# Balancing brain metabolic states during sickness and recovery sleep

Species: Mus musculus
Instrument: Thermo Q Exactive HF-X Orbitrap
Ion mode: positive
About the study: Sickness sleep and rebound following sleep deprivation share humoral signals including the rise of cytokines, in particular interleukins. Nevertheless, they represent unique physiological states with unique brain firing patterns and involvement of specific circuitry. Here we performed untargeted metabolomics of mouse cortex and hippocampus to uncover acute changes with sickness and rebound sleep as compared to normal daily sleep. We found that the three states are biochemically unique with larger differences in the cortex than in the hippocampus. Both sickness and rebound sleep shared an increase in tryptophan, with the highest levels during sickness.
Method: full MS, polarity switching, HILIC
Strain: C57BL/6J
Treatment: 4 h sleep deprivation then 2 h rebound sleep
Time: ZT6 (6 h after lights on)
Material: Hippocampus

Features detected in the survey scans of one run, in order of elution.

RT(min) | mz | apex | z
16.18 | 334.802 | 4.9e5 | -
16.18 | 542.689 | 4.7e5 | -
16.18 | 422.749 | 3.9e5 | -
16.18 | 606.753 | 3.4e5 | -
16.18 | 390.769 | 3.0e5 | -
16.20 | 216.868 | 5.9e6 | -
16.20 | 300.811 | 1.4e6 | -
16.20 | 322.858 | 1.2e6 | -
16.20 | 420.751 | 1.1e6 | -
16.20 | 312.820 | 1.0e6 | -
16.20 | 476.718 | 5.8e5 | -
16.20 | 558.663 | 5.2e5 | -
16.20 | 176.870 | 4.7e5 | -
16.20 | 644.708 | 3.6e5 | -
16.20 | 176.894 | 3.4e5 | -
16.22 | 298.813 | 5.7e6 | -
16.22 | 354.780 | 2.0e6 | -
16.22 | 436.725 | 1.3e6 | -
16.22 | 218.866 | 1.1e6 | -
16.22 | 360.813 | 8.5e5 | -
16.22 | 356.778 | 7.2e5 | -
16.22 | 260.857 | 6.9e5 | -
16.22 | 176.871 | 6.9e5 | -
16.22 | 622.726 | 6.5e5 | -
16.22 | 398.769 | 6.2e5 | -
16.22 | 176.857 | 5.8e5 | -
16.22 | 422.814 | 5.3e5 | -
16.22 | 498.726 | 4.1e5 | -
16.22 | 574.637 | 3.8e5 | -
16.22 | 660.682 | 3.6e5 | -
16.22 | 522.770 | 3.4e5 | -
16.22 | 560.726 | 3.1e5 | -
16.24 | 292.837 | 8.9e5 | -
16.24 | 438.723 | 5.9e5 | -
16.24 | 232.040 | 5.1e5 | -
16.24 | 492.692 | 4.9e5 | -
16.24 | 460.770 | 4.9e5 | -
16.24 | 536.682 | 3.4e5 | -
16.24 | 240.874 | 3.3e5 | -
16.26 | 79.990 | 6.1e6 | 1
16.26 | 276.831 | 2.2e6 | -
16.26 | 234.840 | 1.3e6 | -
16.26 | 378.786 | 9.1e5 | -
16.26 | 94.928 | 5.6e5 | -
16.26 | 98.926 | 4.5e5 | -
16.26 | 318.783 | 3.8e5 | -
16.28 | 232.842 | 5.0e6 | -
16.28 | 338.832 | 4.1e6 | 1
16.28 | 370.754 | 3.2e6 | -
16.28 | 376.788 | 2.1e6 | -
16.28 | 452.699 | 1.7e6 | -
16.28 | 238.876 | 1.6e6 | -
16.28 | 438.788 | 1.5e6 | -
16.28 | 180.872 | 1.4e6 | -
16.28 | 372.752 | 1.3e6 | -
16.28 | 638.700 | 1.3e6 | -
16.28 | 414.743 | 1.0e6 | -
16.28 | 476.744 | 9.0e5 | -
16.28 | 538.744 | 8.3e5 | -
16.28 | 508.666 | 7.0e5 | -
16.28 | 640.698 | 7.0e5 | -
16.28 | 94.922 | 6.8e5 | -
16.28 | 278.830 | 6.1e5 | -
16.28 | 440.786 | 5.6e5 | -
16.28 | 416.741 | 4.6e5 | -
16.28 | 198.923 | 4.5e5 | -
16.28 | 776.612 | 4.0e5 | -
16.28 | 540.742 | 3.6e5 | -
16.28 | 738.657 | 3.4e5 | -
16.28 | 368.748 | 3.0e5 | -
16.29 | 290.839 | 4.3e6 | -
16.29 | 254.881 | 9.8e5 | -
16.29 | 454.697 | 8.0e5 | -
16.29 | 216.925 | 6.9e5 | -
16.29 | 514.700 | 6.4e5 | -
16.29 | 576.700 | 5.9e5 | 1
16.29 | 590.611 | 5.3e5 | -
16.29 | 552.656 | 4.8e5 | -
16.29 | 478.742 | 4.0e5 | -
16.29 | 510.664 | 3.8e5 | -
16.29 | 614.656 | 3.7e5 | -
16.31 | 243.981 | 8.9e5 | -
16.31 | 676.656 | 6.0e5 | 1
16.31 | 492.749 | 3.0e5 | -
16.33 | 176.878 | 1.1e6 | -
16.33 | 252.049 | 4.2e5 | -
16.33 | 592.609 | 3.8e5 | -
16.33 | 466.707 | 3.0e5 | -
16.35 | 94.932 | 3.5e5 | -
16.37 | 422.717 | 4.1e5 | -
16.39 | 490.751 | 6.8e5 | -
16.39 | 504.662 | 3.5e5 | -
16.41 | 366.750 | 8.1e5 | -
16.43 | 330.793 | 5.0e5 | -
16.43 | 590.707 | 3.2e5 | -
16.44 | 328.794 | 2.0e6 | -
16.44 | 390.795 | 6.8e5 | -
16.44 | 406.743 | 3.4e5 | -
16.46 | 504.758 | 9.9e5 | -
16.46 | 542.714 | 6.8e5 | -
16.46 | 350.776 | 5.3e5 | -
16.46 | 506.756 | 3.5e5 | -
16.48 | 466.802 | 1.4e6 | -
16.48 | 312.820 | 1.1e6 | -
16.48 | 526.740 | 6.4e5 | -
16.50 | 680.722 | 3.9e5 | -
16.50 | 702.704 | 3.3e5 | -
16.52 | 428.847 | 2.4e6 | 1
16.52 | 274.865 | 2.0e6 | -
16.52 | 488.784 | 8.7e5 | -
16.52 | 642.766 | 6.0e5 | -
16.52 | 664.748 | 5.6e5 | -
16.52 | 296.847 | 5.3e5 | -
16.52 | 176.967 | 4.0e5 | -
16.54 | 236.909 | 3.3e6 | -
16.54 | 136.062 | 2.2e6 | -
16.54 | 450.828 | 1.5e6 | -
16.54 | 604.810 | 7.8e5 | -
16.54 | 258.891 | 7.0e5 | -
16.54 | 472.810 | 4.8e5 | -
16.54 | 277.095 | 4.0e5 | -
16.56 | 390.891 | 2.2e6 | -
16.56 | 626.792 | 8.9e5 | -
16.56 | 176.990 | 4.5e5 | -
16.56 | 648.774 | 3.6e5 | -
16.56 | 234.077 | 3.2e5 | -
16.58 | 217.998 | 3.2e6 | -
16.58 | 412.873 | 2.5e6 | 1
16.58 | 434.855 | 8.7e5 | -
16.58 | 802.757 | 3.6e5 | -
16.60 | 588.836 | 1.4e6 | -
16.60 | 176.967 | 4.8e5 | -
16.61 | 610.818 | 5.8e5 | -
16.63 | 104.071 | 4.4e6 | -
16.63 | 194.085 | 4.0e6 | -
16.69 | 118.086 | 6.5e6 | -
16.69 | 135.102 | 2.9e6 | -
16.69 | 124.097 | 2.3e6 | -
16.69 | 396.899 | 1.4e6 | -
16.69 | 176.967 | 6.8e5 | -
16.69 | 764.801 | 5.3e5 | -
16.71 | 212.089 | 4.4e5 | -
16.73 | 132.102 | 2.2e6 | -
16.73 | 220.935 | 1.4e6 | -
16.75 | 130.050 | 3.3e6 | -
16.75 | 572.862 | 1.1e6 | -
16.75 | 566.854 | 1.1e6 | -
16.75 | 742.818 | 6.4e5 | -
16.76 | 135.102 | 2.9e6 | -
16.76 | 176.990 | 5.4e5 | -
16.78 | 171.113 | 2.7e6 | -
16.80 | 104.071 | 4.9e6 | 1
16.80 | 122.081 | 2.8e6 | 1
16.80 | 132.102 | 2.4e6 | -
16.80 | 152.128 | 1.7e6 | -
16.82 | 114.066 | 4.8e6 | -
16.82 | 136.062 | 2.5e6 | -
16.92 | 374.917 | 5.0e6 | -
16.92 | 748.827 | 5.0e5 | -
16.92 | 212.089 | 3.9e5 | -
16.95 | 308.091 | 7.9e5 | 1
16.97 | 135.102 | 3.1e6 | -
16.97 | 122.081 | 2.6e6 | -
16.97 | 132.102 | 2.4e6 | 1
16.97 | 280.993 | 7.1e5 | -
17.01 | 550.881 | 2.7e6 | -
17.01 | 239.139 | 2.4e6 | -
17.01 | 212.121 | 3.4e5 | -
17.05 | 176.952 | 6.3e5 | -
17.05 | 212.069 | 3.4e5 | -
17.07 | 194.084 | 4.3e6 | -
17.07 | 122.081 | 2.7e6 | -
17.14 | 152.128 | 1.6e6 | -
17.16 | 158.961 | 2.2e6 | -
17.18 | 902.810 | 3.5e5 | -
17.20 | 132.102 | 2.2e6 | -
17.20 | 86.060 | 1.3e6 | -
17.20 | 212.089 | 4.9e5 | -
17.23 | 118.086 | 6.3e6 | -
17.23 | 104.071 | 4.4e6 | -
17.23 | 217.998 | 4.0e6 | 1
17.25 | 193.993 | 3.0e5 | -
17.27 | 176.967 | 7.1e5 | -
17.27 | 176.990 | 5.9e5 | -
17.27 | 352.922 | 3.0e5 | -
17.29 | 214.927 | 3.7e6 | -
17.29 | 176.969 | 2.9e6 | -
17.29 | 726.846 | 1.0e6 | -
17.29 | 178.975 | 1.0e6 | -
17.31 | 136.062 | 2.2e6 | -
17.33 | 114.066 | 4.4e6 | -
17.33 | 130.050 | 3.3e6 | -
17.33 | 158.961 | 2.4e6 | -
17.33 | 257.977 | 3.8e5 | -
17.35 | 104.071 | 4.5e6 | -
17.35 | 147.076 | 2.7e6 | -
17.35 | 148.060 | 1.4e6 | -
17.35 | 184.073 | 3.3e5 | -
17.37 | 118.086 | 6.1e6 | -
17.37 | 217.998 | 3.6e6 | -
